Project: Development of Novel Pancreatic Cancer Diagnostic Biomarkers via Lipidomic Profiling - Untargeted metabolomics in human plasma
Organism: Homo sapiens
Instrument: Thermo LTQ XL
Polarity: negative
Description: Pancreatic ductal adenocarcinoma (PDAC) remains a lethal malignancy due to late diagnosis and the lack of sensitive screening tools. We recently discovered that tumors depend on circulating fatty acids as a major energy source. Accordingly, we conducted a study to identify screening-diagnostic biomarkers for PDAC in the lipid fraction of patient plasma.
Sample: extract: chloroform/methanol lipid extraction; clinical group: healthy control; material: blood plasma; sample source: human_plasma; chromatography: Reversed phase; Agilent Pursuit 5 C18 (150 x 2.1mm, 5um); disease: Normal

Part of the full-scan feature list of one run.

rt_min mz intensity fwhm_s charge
15.07 187.1 3.8e4 30 -
15.08 344.0 2.2e4 38 -
15.26 293.2 1.9e4 10 -
15.33 187.1 4.5e4 40 -
15.45 327.3 2.0e4 16 -
15.56 170.9 1.8e4 4 -
15.75 187.1 4.0e4 14 -
15.77 313.3 2.5e4 132 -
15.94 187.1 3.8e4 11 -
16.05 249.0 5.4e4 158 -
16.06 138.0 2.1e4 97 -
16.10 327.3 2.2e4 54 -
16.16 187.1 4.2e4 18 -
16.47 243.2 3.3e4 10 -
16.64 243.2 3.1e4 6 -
16.72 187.1 4.0e4 11 -
16.72 243.2 3.2e4 40 -
16.87 187.1 3.6e4 5 -
16.95 187.1 3.8e4 12 -
17.07 187.1 3.3e4 26 -
17.33 243.2 2.5e4 11 -
17.41 139.0 3.8e4 159 -
17.42 119.9 6.1e4 42 -
17.59 147.0 8.9e4 31 -
17.59 229.2 2.7e4 12 -
17.69 94.9 2.9e4 30 -
17.86 238.9 1.3e5 14 -
17.86 316.9 1.1e5 9 -
17.86 130.0 9.2e4 19 -
17.86 170.9 8.2e4 15 -
17.86 306.9 7.7e4 11 -
17.86 105.0 6.9e4 17 -
17.87 249.0 2.4e5 10 -
17.87 362.9 6.5e4 5 -
17.88 310.9 9.9e4 13 -
17.89 295.0 1.1e5 11 -
17.92 227.0 2.4e5 11 -
17.93 242.9 2.4e5 15 -
17.93 284.9 5.7e4 6 -
17.95 159.0 4.5e5 9 1
